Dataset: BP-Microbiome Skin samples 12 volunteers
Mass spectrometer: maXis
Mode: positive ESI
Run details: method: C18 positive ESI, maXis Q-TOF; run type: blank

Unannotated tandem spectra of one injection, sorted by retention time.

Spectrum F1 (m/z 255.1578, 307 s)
255.158[55%]
240.164[57%]
239.191[71%]
239.147[100%]
238.128[32%]
227.137[39%]
227.116[72%]
227.065[87%]
221.190[67%]
221.149[64%]
219.120[68%]
211.202[55%]
182.159[51%]
181.122[84%]
165.128[66%]
163.073[59%]
151.097[86%]
141.128[37%]
137.135[66%]
133.095[80%]
99.084[71%]
89.060[90%]

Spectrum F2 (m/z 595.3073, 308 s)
595.313[100%]
593.332[25%]
593.281[21%]
592.348[24%]
586.696[22%]
437.673[24%]
409.215[19%]
409.180[19%]
405.236[40%]
403.278[20%]
365.219[21%]
363.242[23%]
349.199[31%]
345.235[19%]
337.130[20%]
277.173[19%]
274.050[20%]
267.176[21%]
267.134[20%]
231.125[19%]
201.107[21%]
193.122[18%]
165.090[18%]
163.118[21%]
140.072[23%]
109.103[18%]
102.119[20%]
75.913[20%]

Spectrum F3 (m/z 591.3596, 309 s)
576.288[52%]
574.329[54%]
573.319[62%]
571.349[53%]
557.295[51%]
555.319[64%]
527.270[59%]
443.310[51%]
439.284[52%]
413.221[81%]
410.351[57%]
410.287[55%]
389.234[53%]
387.230[69%]
370.221[63%]
369.222[69%]
279.165[60%]
247.060[59%]
246.100[51%]
235.174[59%]
221.119[99%]
172.111[66%]
171.104[68%]
151.075[100%]
147.087[57%]
125.107[67%]
123.043[51%]
76.043[61%]

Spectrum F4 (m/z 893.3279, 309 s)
891.586[42%]
739.338[37%]
733.371[38%]
640.021[36%]
490.294[34%]
447.211[35%]
429.180[36%]
363.151[31%]
356.113[34%]
353.189[32%]
329.176[31%]
274.060[32%]
251.018[34%]
247.068[45%]
245.069[39%]
228.130[34%]
213.096[38%]
205.119[40%]
203.108[33%]
183.102[33%]
179.062[51%]
177.055[100%]
176.077[35%]
175.073[35%]
168.107[35%]
145.033[39%]
138.072[43%]
126.096[45%]

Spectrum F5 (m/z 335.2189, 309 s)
335.215[67%]
333.196[48%]
326.164[53%]
322.213[67%]
319.289[77%]
317.257[64%]
317.215[74%]
295.170[58%]
293.124[55%]
291.207[53%]
287.076[65%]
281.242[52%]
277.136[50%]
252.216[83%]
245.075[58%]
221.110[47%]
209.076[61%]
209.050[45%]
189.117[71%]
178.999[91%]
173.129[58%]
171.105[100%]
166.057[80%]
151.101[83%]
137.063[65%]
136.068[76%]
136.047[83%]
95.092[85%]

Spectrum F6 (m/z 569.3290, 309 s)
569.330[100%]
567.347[32%]
567.264[39%]
555.330[15%]
551.327[16%]
533.304[23%]
524.840[15%]
493.791[18%]
458.252[15%]
457.222[18%]
409.215[26%]
387.237[17%]
385.221[14%]
379.172[16%]
369.238[27%]
327.192[16%]
309.174[17%]
301.184[16%]
271.230[15%]
235.089[15%]
213.122[16%]
203.145[15%]
187.097[14%]
183.099[20%]
177.049[15%]
163.113[15%]
140.070[21%]
107.090[16%]

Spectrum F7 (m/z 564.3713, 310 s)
547.345[76%]
529.342[100%]
528.313[48%]
513.367[50%]
511.382[49%]
501.384[53%]
415.259[48%]
398.009[49%]
387.244[70%]
369.273[47%]
360.206[47%]
359.241[75%]
353.241[59%]
335.184[51%]
331.880[49%]
329.231[52%]
307.210[46%]
301.219[49%]
281.205[46%]
253.145[52%]
235.147[48%]
222.049[54%]
221.125[55%]
217.142[78%]
214.110[56%]
191.066[55%]
147.080[55%]
125.095[67%]

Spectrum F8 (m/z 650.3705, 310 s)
636.756[54%]
633.366[52%]
630.391[56%]
575.353[79%]
570.338[54%]
537.324[54%]
490.404[52%]
475.238[65%]
473.251[53%]
461.236[55%]
446.245[75%]
423.257[60%]
400.249[54%]
397.220[53%]
373.130[73%]
363.140[52%]
326.171[53%]
301.219[52%]
301.170[62%]
227.126[75%]
190.108[51%]
183.132[56%]
173.129[51%]
171.098[57%]
167.147[62%]
156.089[51%]
125.099[100%]
99.080[56%]

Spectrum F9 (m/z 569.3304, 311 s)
569.328[100%]
567.348[30%]
567.307[28%]
567.273[32%]
566.494[15%]
550.347[16%]
535.341[15%]
513.245[14%]
507.295[15%]
434.244[16%]
429.267[18%]
418.319[14%]
417.258[17%]
409.215[32%]
336.149[14%]
321.184[16%]
259.085[14%]
253.127[14%]
243.124[17%]
237.154[16%]
235.128[14%]
193.050[14%]
190.111[14%]
176.116[18%]
173.101[19%]
167.109[15%]
155.109[15%]
141.093[16%]

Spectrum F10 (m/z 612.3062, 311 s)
612.311[100%]
610.352[30%]
609.340[32%]
609.264[32%]
598.339[29%]
577.381[34%]
565.193[29%]
547.948[28%]
487.244[27%]
465.275[34%]
453.248[49%]
449.211[28%]
440.264[27%]
437.218[52%]
423.198[57%]
352.184[35%]
335.282[29%]
293.172[27%]
255.081[30%]
213.108[40%]
213.088[27%]
211.097[33%]
189.117[29%]
181.050[28%]
173.077[29%]
143.117[27%]
138.924[28%]
109.101[30%]

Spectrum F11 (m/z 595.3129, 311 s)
595.308[100%]
593.323[78%]
592.305[55%]
585.295[38%]
581.324[50%]
577.295[43%]
570.936[47%]
443.473[37%]
419.222[41%]
408.243[39%]
407.200[39%]
394.211[39%]
379.211[36%]
377.189[73%]
371.124[38%]
349.173[37%]
334.173[50%]
323.155[36%]
305.175[36%]
254.250[38%]
245.115[37%]
233.112[46%]
229.161[42%]
207.140[43%]
201.132[45%]
157.081[49%]
125.098[51%]
99.044[36%]

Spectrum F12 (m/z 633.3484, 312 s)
617.386[80%]
616.327[92%]
595.342[62%]
565.978[84%]
562.309[61%]
487.494[77%]
487.266[65%]
484.322[59%]
472.222[71%]
456.500[68%]
445.243[100%]
435.235[65%]
415.233[67%]
395.227[60%]
385.141[61%]
347.195[59%]
336.003[70%]
311.080[65%]
265.149[66%]
264.214[60%]
245.140[61%]
227.132[72%]
190.122[59%]
175.118[67%]
173.114[85%]
167.075[85%]
125.098[85%]
117.042[74%]

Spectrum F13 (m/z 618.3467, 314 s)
618.339[26%]
602.311[22%]
601.315[29%]
601.287[35%]
584.319[48%]
583.315[61%]
565.297[25%]
533.304[23%]
451.235[31%]
447.194[23%]
438.330[23%]
421.309[22%]
415.976[22%]
397.221[36%]
392.003[22%]
385.278[23%]
329.083[27%]
315.094[24%]
310.176[24%]
245.140[40%]
228.129[27%]
227.127[100%]
221.116[39%]
171.105[38%]
165.087[21%]
125.091[24%]
103.059[27%]
86.027[21%]

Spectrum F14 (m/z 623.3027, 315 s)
623.303[100%]
607.292[9%]
607.188[9%]
604.423[9%]
585.377[10%]
561.009[9%]
491.241[8%]
476.005[10%]
438.232[8%]
437.214[13%]
435.195[11%]
398.235[13%]
371.174[9%]
359.185[8%]
349.969[10%]
311.115[8%]
263.130[9%]
227.125[21%]
213.088[9%]
209.079[22%]
207.100[8%]
191.108[8%]
189.111[14%]
177.052[9%]
167.103[9%]
165.107[12%]
140.067[8%]
87.048[9%]

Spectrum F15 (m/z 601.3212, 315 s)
598.345[33%]
590.265[23%]
585.316[34%]
584.308[27%]
583.312[62%]
575.749[27%]
574.624[27%]
569.280[23%]
567.305[27%]
566.333[25%]
563.347[27%]
549.326[23%]
492.277[23%]
444.286[23%]
413.210[63%]
397.224[61%]
358.190[23%]
249.125[23%]
247.190[30%]
239.179[23%]
227.131[100%]
217.135[27%]
213.107[27%]
165.128[23%]
153.091[22%]
144.113[27%]
139.114[29%]
95.049[25%]

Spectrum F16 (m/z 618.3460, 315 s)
601.341[41%]
584.304[25%]
583.351[55%]
583.310[57%]
553.299[23%]
551.439[23%]
505.277[24%]
455.982[26%]
415.232[36%]
413.300[26%]
413.226[26%]
383.205[33%]
373.084[24%]
371.220[23%]
336.868[23%]
335.180[23%]
317.144[23%]
283.202[26%]
251.129[24%]
246.153[29%]
227.127[100%]
213.108[26%]
207.137[24%]
190.940[23%]
179.108[27%]
157.089[26%]
133.052[26%]
129.051[28%]

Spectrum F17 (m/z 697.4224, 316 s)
697.424[100%]
694.418[31%]
678.459[26%]
670.368[30%]
638.382[23%]
635.279[24%]
582.293[34%]
504.308[26%]
492.352[25%]
469.203[22%]
442.176[22%]
371.124[22%]
355.253[25%]
294.221[26%]
289.182[24%]
267.118[24%]
265.104[22%]
257.111[21%]
254.161[24%]
249.106[21%]
237.156[22%]
229.104[30%]
197.076[26%]
187.112[25%]
181.127[24%]
137.102[27%]
121.062[29%]
93.071[22%]

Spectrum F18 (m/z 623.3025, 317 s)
623.299[100%]
621.365[32%]
620.395[26%]
437.204[28%]
427.218[24%]
421.199[25%]
419.226[37%]
399.136[26%]
398.279[26%]
357.096[34%]
337.112[27%]
311.915[29%]
271.221[25%]
267.160[24%]
259.187[36%]
259.063[30%]
252.134[32%]
227.158[27%]
209.084[26%]
173.129[26%]
165.090[32%]
156.110[27%]
153.125[24%]
149.951[33%]
140.070[30%]
121.068[31%]
115.080[30%]
108.090[28%]

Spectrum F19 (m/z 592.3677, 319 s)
589.530[37%]
589.284[37%]
575.339[58%]
561.309[40%]
558.347[40%]
557.334[70%]
539.323[57%]
537.367[38%]
415.222[60%]
388.351[44%]
387.239[100%]
345.205[39%]
337.152[40%]
315.192[42%]
293.175[40%]
245.136[57%]
228.175[36%]
228.130[59%]
227.122[60%]
212.140[51%]
189.113[58%]
177.089[44%]
172.100[38%]
167.111[37%]
147.118[38%]
145.100[36%]
143.101[37%]
125.098[52%]

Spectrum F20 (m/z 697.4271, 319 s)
697.429[100%]
695.391[29%]
679.391[20%]
677.418[19%]
672.815[20%]
659.372[21%]
623.431[20%]
596.206[24%]
595.333[19%]
543.619[25%]
517.302[22%]
509.319[67%]
493.310[21%]
469.245[21%]
469.207[23%]
436.264[19%]
421.264[20%]
338.859[18%]
316.977[18%]
280.193[22%]
269.159[24%]
225.101[19%]
209.096[22%]
207.137[20%]
191.143[20%]
181.090[20%]
140.070[19%]
121.101[41%]

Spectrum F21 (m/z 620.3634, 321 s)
620.355[26%]
617.346[18%]
605.339[27%]
604.349[27%]
603.330[21%]
587.337[37%]
586.324[57%]
585.325[100%]
571.331[23%]
568.321[27%]
567.324[26%]
503.286[23%]
416.238[35%]
415.230[97%]
398.226[59%]
397.218[72%]
379.210[19%]
351.222[19%]
318.157[21%]
277.230[19%]
245.142[35%]
227.128[67%]
217.123[18%]
190.122[19%]
189.111[31%]
189.094[19%]
171.100[25%]
97.103[18%]

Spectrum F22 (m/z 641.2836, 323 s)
641.280[100%]
622.816[47%]
621.359[35%]
619.413[37%]
605.328[31%]
595.357[32%]
471.194[49%]
468.157[32%]
457.211[31%]
408.187[32%]
397.700[33%]
351.211[31%]
332.184[30%]
319.105[31%]
263.081[35%]
241.073[36%]
229.890[34%]
227.129[30%]
209.153[34%]
207.123[31%]
182.079[35%]
178.127[34%]
169.122[34%]
168.069[37%]
157.104[30%]
126.098[32%]
123.085[31%]
93.067[36%]

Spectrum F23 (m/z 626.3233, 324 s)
626.318[100%]
623.360[21%]
611.339[25%]
609.354[25%]
519.379[21%]
451.217[23%]
440.197[20%]
437.214[65%]
428.295[30%]
409.807[24%]
397.224[23%]
383.306[23%]
352.207[33%]
337.123[22%]
323.098[23%]
315.150[24%]
311.192[32%]
307.151[22%]
277.169[22%]
277.133[22%]
265.087[23%]
263.171[23%]
228.123[23%]
227.129[36%]
211.093[23%]
203.108[38%]
191.107[25%]
136.087[27%]

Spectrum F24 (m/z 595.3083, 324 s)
595.306[83%]
593.384[47%]
593.349[100%]
593.312[56%]
592.430[48%]
557.234[48%]
548.353[49%]
438.226[45%]
429.229[66%]
371.180[45%]
368.242[53%]
367.196[63%]
361.263[45%]
311.202[44%]
306.197[45%]
303.233[59%]
281.202[48%]
249.090[56%]
209.137[43%]
205.054[54%]
189.112[73%]
189.087[49%]
171.098[58%]
169.091[54%]
166.090[48%]
141.071[51%]
117.094[43%]
93.038[52%]

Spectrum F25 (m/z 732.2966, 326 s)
729.416[24%]
729.368[30%]
692.380[24%]
681.418[23%]
555.315[25%]
535.344[28%]
435.292[28%]
421.659[26%]
391.206[22%]
357.693[24%]
354.651[22%]
347.169[22%]
327.158[23%]
308.064[23%]
305.116[24%]
261.111[25%]
255.157[22%]
253.145[27%]
203.150[34%]
185.095[25%]
178.056[39%]
177.055[100%]
163.057[25%]
159.043[23%]
148.087[25%]
137.059[25%]
133.065[25%]
89.042[21%]

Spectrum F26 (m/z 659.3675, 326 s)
657.343[43%]
657.306[59%]
641.298[43%]
627.408[40%]
531.285[43%]
453.248[82%]
451.273[40%]
440.305[43%]
397.212[40%]
323.159[43%]
313.145[49%]
267.322[46%]
267.062[40%]
259.126[43%]
246.137[43%]
245.109[42%]
243.155[49%]
239.142[43%]
226.128[41%]
223.101[54%]
221.048[39%]
209.122[53%]
171.100[100%]
169.091[50%]
163.111[42%]
145.107[51%]
125.091[46%]
111.083[52%]

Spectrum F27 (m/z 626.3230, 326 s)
626.322[100%]
611.368[40%]
593.360[40%]
585.290[53%]
526.193[44%]
497.278[48%]
441.244[52%]
437.202[44%]
419.245[43%]
362.674[42%]
349.072[40%]
340.108[45%]
329.212[46%]
269.188[43%]
267.198[46%]
215.022[46%]
203.128[46%]
193.166[43%]
191.104[45%]
173.090[46%]
157.101[53%]
140.070[50%]
125.093[60%]
123.080[68%]
121.068[40%]
118.990[48%]
114.097[44%]
97.064[62%]

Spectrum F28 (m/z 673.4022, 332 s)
673.395[78%]
671.368[53%]
670.394[58%]
657.353[48%]
656.425[54%]
653.373[61%]
637.353[50%]
621.359[49%]
621.327[49%]
608.403[54%]
527.307[49%]
475.277[59%]
463.300[52%]
451.248[50%]
448.318[54%]
419.259[49%]
405.140[59%]
339.200[54%]
337.110[52%]
321.125[60%]
293.209[54%]
256.178[49%]
243.134[62%]
228.142[61%]
227.125[100%]
206.125[49%]
202.050[60%]
195.122[50%]

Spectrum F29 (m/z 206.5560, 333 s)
204.058[17%]
198.051[15%]
198.014[23%]
197.012[27%]
195.051[63%]
184.004[13%]
179.009[16%]
178.000[13%]
160.996[36%]
153.997[16%]
106.035[13%]
105.057[6%]
105.033[100%]
76.073[19%]

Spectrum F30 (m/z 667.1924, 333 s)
665.366[15%]
617.435[13%]
613.770[13%]
610.371[12%]
461.316[14%]
355.086[14%]
354.077[30%]
353.111[23%]
353.078[100%]
351.312[12%]
351.209[17%]
349.195[12%]
337.653[13%]
337.103[17%]
316.005[12%]
315.853[14%]
289.131[12%]
281.182[12%]
274.758[13%]
265.162[12%]
264.166[13%]
260.023[12%]
255.142[14%]
249.150[12%]
249.081[13%]
246.169[12%]
239.154[13%]
215.133[12%]

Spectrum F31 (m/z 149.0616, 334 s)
149.061[100%]
106.037[2%]
105.034[17%]

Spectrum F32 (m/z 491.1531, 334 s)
476.109[4%]
475.105[13%]
389.090[7%]
371.077[4%]
336.095[3%]
335.099[19%]
334.161[6%]
334.097[100%]
285.066[7%]
273.076[6%]
267.055[3%]
215.027[4%]
197.013[5%]
179.006[5%]
160.993[11%]
149.060[17%]
105.034[13%]

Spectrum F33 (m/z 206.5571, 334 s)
204.054[44%]
197.012[43%]
196.948[18%]
196.047[24%]
195.048[80%]
194.969[25%]
191.127[17%]
187.113[18%]
180.101[23%]
180.003[20%]
179.005[54%]
167.001[22%]
162.033[9%]
161.056[5%]
160.992[25%]
150.982[17%]
150.126[22%]
115.074[11%]
106.038[22%]
105.073[5%]
105.034[100%]

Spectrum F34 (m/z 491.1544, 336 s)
477.114[5%]
476.120[5%]
475.101[9%]
421.031[4%]
389.090[10%]
372.085[4%]
365.075[5%]
336.102[4%]
335.097[13%]
334.260[5%]
334.095[100%]
333.094[5%]
298.255[4%]
285.064[6%]
281.075[4%]
273.080[4%]
235.200[4%]
223.093[5%]
215.147[4%]
215.021[12%]
203.133[4%]
179.004[5%]
161.103[4%]
160.992[7%]
149.058[15%]
139.111[4%]
106.035[4%]
105.033[15%]

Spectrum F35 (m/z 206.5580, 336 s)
204.974[7%]
204.053[37%]
200.023[18%]
199.169[23%]
198.020[11%]
197.012[19%]
196.056[11%]
195.047[16%]
195.021[16%]
188.967[18%]
184.993[10%]
182.978[15%]
179.001[13%]
170.981[15%]
160.992[16%]
153.071[13%]
106.034[27%]
105.034[100%]

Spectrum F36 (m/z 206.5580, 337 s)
204.160[8%]
204.075[4%]
204.053[26%]
200.991[16%]
197.015[31%]
195.244[8%]
195.051[56%]
188.006[10%]
186.041[24%]
160.990[37%]
146.062[22%]
133.088[23%]
106.045[33%]
105.035[100%]
101.990[13%]

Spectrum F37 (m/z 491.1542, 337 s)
488.286[13%]
475.102[17%]
471.142[12%]
440.293[12%]
389.093[14%]
381.253[17%]
371.074[25%]
336.098[28%]
335.095[13%]
334.098[100%]
305.175[11%]
301.139[13%]
263.091[11%]
259.165[14%]
247.174[11%]
247.149[11%]
215.019[11%]
211.139[12%]
201.124[11%]
185.095[11%]
175.073[11%]
171.100[13%]
163.111[11%]
157.104[12%]
152.084[14%]
105.035[34%]
101.063[17%]
99.055[14%]

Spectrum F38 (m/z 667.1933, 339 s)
649.445[25%]
647.036[24%]
645.464[17%]
637.549[21%]
635.292[17%]
565.250[18%]
509.262[17%]
499.360[17%]
467.267[26%]
441.265[17%]
435.222[19%]
413.159[18%]
376.127[17%]
371.205[19%]
355.214[27%]
355.069[22%]
353.230[18%]
353.079[100%]
337.106[43%]
327.235[18%]
315.191[20%]
310.183[17%]
270.216[18%]
251.109[22%]
245.137[17%]
219.131[23%]
207.137[17%]
109.101[18%]

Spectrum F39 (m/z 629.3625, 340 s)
613.320[41%]
611.357[41%]
597.323[44%]
593.491[44%]
593.376[41%]
585.300[48%]
562.541[40%]
471.354[40%]
453.252[62%]
441.306[49%]
423.243[44%]
416.244[42%]
413.288[41%]
390.207[44%]
387.283[53%]
337.104[100%]
319.119[56%]
305.169[66%]
260.133[42%]
245.148[39%]
228.133[47%]
205.119[44%]
201.203[41%]
191.146[51%]
171.103[40%]
163.111[43%]
123.113[43%]
114.065[40%]

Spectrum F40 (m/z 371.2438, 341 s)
369.303[36%]
365.200[29%]
343.670[35%]
337.251[42%]
293.250[26%]
291.187[58%]
279.192[32%]
274.133[50%]
272.092[33%]
270.282[48%]
261.070[29%]
218.044[27%]
198.141[25%]
176.027[35%]
169.122[42%]
169.086[37%]
153.095[38%]
148.121[34%]
140.072[40%]
139.076[40%]
129.092[27%]
127.114[100%]
125.129[34%]
125.093[84%]
115.063[32%]
109.103[36%]
97.109[65%]
93.069[49%]

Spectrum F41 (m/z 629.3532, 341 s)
627.278[67%]
615.337[81%]
611.330[69%]
594.368[68%]
538.228[64%]
477.347[88%]
443.298[67%]
429.790[80%]
423.233[64%]
402.284[65%]
369.197[75%]
337.117[92%]
249.119[67%]
228.145[68%]
227.127[90%]
189.123[87%]
183.102[86%]
180.070[71%]
153.093[73%]
149.095[64%]
149.058[73%]
143.109[73%]
140.063[70%]
125.103[100%]
123.124[68%]
122.026[86%]
109.066[69%]
91.058[65%]

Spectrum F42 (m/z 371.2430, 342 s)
371.245[100%]
369.222[22%]
364.236[22%]
361.139[21%]
357.258[21%]
343.202[30%]
337.233[21%]
335.162[21%]
335.107[18%]
331.913[16%]
328.834[27%]
318.143[15%]
315.118[19%]
311.185[15%]
311.133[16%]
265.045[18%]
262.118[28%]
209.170[18%]
189.116[47%]
181.082[16%]
171.113[17%]
150.129[18%]
149.061[23%]
129.058[17%]
126.098[17%]
125.098[19%]
110.923[17%]
109.099[19%]

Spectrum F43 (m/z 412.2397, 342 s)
412.244[100%]
410.226[40%]
396.254[44%]
394.254[40%]
393.283[25%]
377.100[39%]
376.257[36%]
376.216[22%]
371.208[27%]
364.695[39%]
347.262[17%]
316.242[22%]
313.258[33%]
303.064[30%]
277.047[36%]
254.161[14%]
248.100[25%]
245.072[36%]
211.093[14%]
193.022[29%]
189.019[30%]
185.147[48%]
165.107[46%]
165.026[27%]
139.074[57%]
129.053[41%]
125.095[33%]
109.099[38%]

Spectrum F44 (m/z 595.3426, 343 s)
595.346[100%]
593.699[23%]
593.323[46%]
577.826[24%]
535.326[23%]
473.112[27%]
455.210[22%]
452.216[32%]
421.194[22%]
413.214[23%]
386.195[30%]
371.239[26%]
317.218[23%]
309.084[26%]
287.184[22%]
278.136[26%]
278.100[24%]
252.102[28%]
243.140[24%]
239.130[26%]
225.110[28%]
214.125[22%]
191.140[26%]
171.082[23%]
167.065[23%]
157.071[25%]
133.068[25%]
88.071[23%]

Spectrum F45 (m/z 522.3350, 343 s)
520.404[20%]
520.233[24%]
498.481[17%]
495.746[18%]
461.479[21%]
447.741[28%]
425.284[18%]
413.025[18%]
403.130[17%]
379.114[17%]
365.155[19%]
360.276[33%]
355.119[17%]
352.270[24%]
312.129[20%]
303.119[17%]
296.267[24%]
295.159[17%]
271.201[27%]
233.971[18%]
185.074[20%]
184.074[21%]
150.063[23%]
149.081[23%]
149.059[100%]
111.116[24%]
106.050[19%]
84.061[19%]

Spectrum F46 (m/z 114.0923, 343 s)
114.093[100%]
104.036[10%]

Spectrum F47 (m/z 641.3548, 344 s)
639.346[57%]
638.322[64%]
625.275[64%]
623.344[79%]
607.369[77%]
495.206[65%]
460.280[61%]
445.275[61%]
435.252[58%]
433.304[56%]
415.236[90%]
405.208[57%]
398.235[58%]
397.232[68%]
362.194[61%]
354.221[59%]
249.150[57%]
228.125[59%]
227.126[100%]
205.122[56%]
193.028[61%]
189.111[57%]
187.105[61%]
163.111[61%]
140.065[61%]
123.118[59%]
117.053[65%]
111.043[58%]

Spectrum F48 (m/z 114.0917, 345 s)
114.091[100%]
114.072[15%]
114.057[17%]
113.968[9%]

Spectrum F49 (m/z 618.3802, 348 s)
601.358[100%]
585.331[53%]
583.349[62%]
581.318[61%]
539.303[41%]
479.151[45%]
430.252[43%]
427.279[46%]
423.331[41%]
423.286[53%]
397.226[55%]
391.205[50%]
339.020[45%]
336.219[43%]
336.109[55%]
309.176[43%]
251.138[46%]
249.196[41%]
245.137[78%]
241.151[53%]
232.120[55%]
231.132[42%]
227.128[87%]
213.120[45%]
209.168[44%]
207.097[43%]
171.056[43%]
167.103[42%]

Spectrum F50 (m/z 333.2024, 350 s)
331.225[11%]
331.197[9%]
315.263[12%]
315.185[15%]
297.244[10%]
296.127[9%]
281.239[14%]
279.232[12%]
270.145[14%]
267.095[9%]
265.000[6%]
264.961[7%]
262.144[13%]
261.864[7%]
261.060[8%]
245.084[8%]
243.140[12%]
226.090[12%]
187.138[15%]
179.084[14%]
175.110[12%]
167.106[12%]
161.134[10%]
157.081[11%]
150.065[13%]
149.060[100%]
105.034[10%]

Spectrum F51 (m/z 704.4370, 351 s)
702.434[71%]
670.427[77%]
667.385[81%]
653.398[54%]
537.310[60%]
517.329[54%]
507.339[51%]
503.326[52%]
477.269[59%]
463.275[79%]
460.275[67%]
449.328[59%]
447.283[57%]
423.288[55%]
421.231[62%]
349.180[65%]
345.198[53%]
337.094[55%]
323.198[55%]
322.187[50%]
269.162[53%]
248.134[52%]
231.146[61%]
229.092[53%]
203.114[56%]
184.074[100%]
169.111[60%]
137.132[53%]
